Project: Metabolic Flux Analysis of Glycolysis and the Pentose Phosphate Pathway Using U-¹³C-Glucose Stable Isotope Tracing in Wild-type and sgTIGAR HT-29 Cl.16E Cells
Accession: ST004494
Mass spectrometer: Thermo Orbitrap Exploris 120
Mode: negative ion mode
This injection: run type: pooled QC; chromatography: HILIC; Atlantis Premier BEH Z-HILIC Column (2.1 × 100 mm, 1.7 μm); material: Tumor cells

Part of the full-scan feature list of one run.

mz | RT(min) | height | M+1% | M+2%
666.060 | 0.33 | 1.6e5 | - | -
822.931 | 0.34 | 2.4e5 | - | -
585.327 | 0.34 | 2.0e5 | - | -
988.918 | 0.34 | 1.4e5 | - | -
457.295 | 0.34 | 1.3e5 | - | -
626.038 | 0.34 | 2.7e5 | - | -
529.317 | 0.34 | 2.7e5 | - | -
518.966 | 0.34 | 2.4e5 | - | -
534.262 | 0.34 | 2.3e5 | - | -
656.947 | 0.34 | 2.0e5 | - | -
568.963 | 0.34 | 1.6e5 | - | -
633.291 | 0.34 | 1.1e5 | - | -
402.134 | 0.35 | 2.7e5 | - | -
817.503 | 0.35 | 2.6e5 | - | -
901.519 | 0.35 | 1.9e5 | - | -
395.262 | 0.35 | 1.5e5 | - | -
421.226 | 0.36 | 2.2e5 | - | -
697.468 | 0.37 | 2.4e5 | - | -
606.887 | 0.37 | 2.4e5 | - | -
851.119 | 0.38 | 2.6e5 | - | -
690.436 | 0.38 | 2.3e5 | - | -
747.283 | 0.38 | 2.3e5 | - | -
823.566 | 0.38 | 2.3e5 | - | -
768.517 | 0.39 | 2.0e5 | - | -
958.748 | 0.40 | 2.7e5 | 83 | -
871.551 | 0.40 | 2.7e5 | - | -
797.545 | 0.40 | 2.6e5 | - | -
582.282 | 0.41 | 2.4e5 | - | -
700.527 | 0.41 | 2.4e5 | - | -
835.591 | 0.41 | 2.3e5 | - | -
577.342 | 0.41 | 1.9e5 | - | -
671.465 | 0.42 | 2.2e5 | - | -
698.512 | 0.42 | 2.1e5 | - | -
699.516 | 0.42 | 1.7e5 | - | -
806.621 | 0.42 | 1.2e5 | - | -
643.434 | 0.42 | 1.1e5 | - | -
834.585 | 0.43 | 2.2e5 | - | -
751.536 | 0.43 | 2.1e5 | - | -
554.252 | 0.43 | 2.1e5 | - | -
672.497 | 0.43 | 2.1e5 | - | -
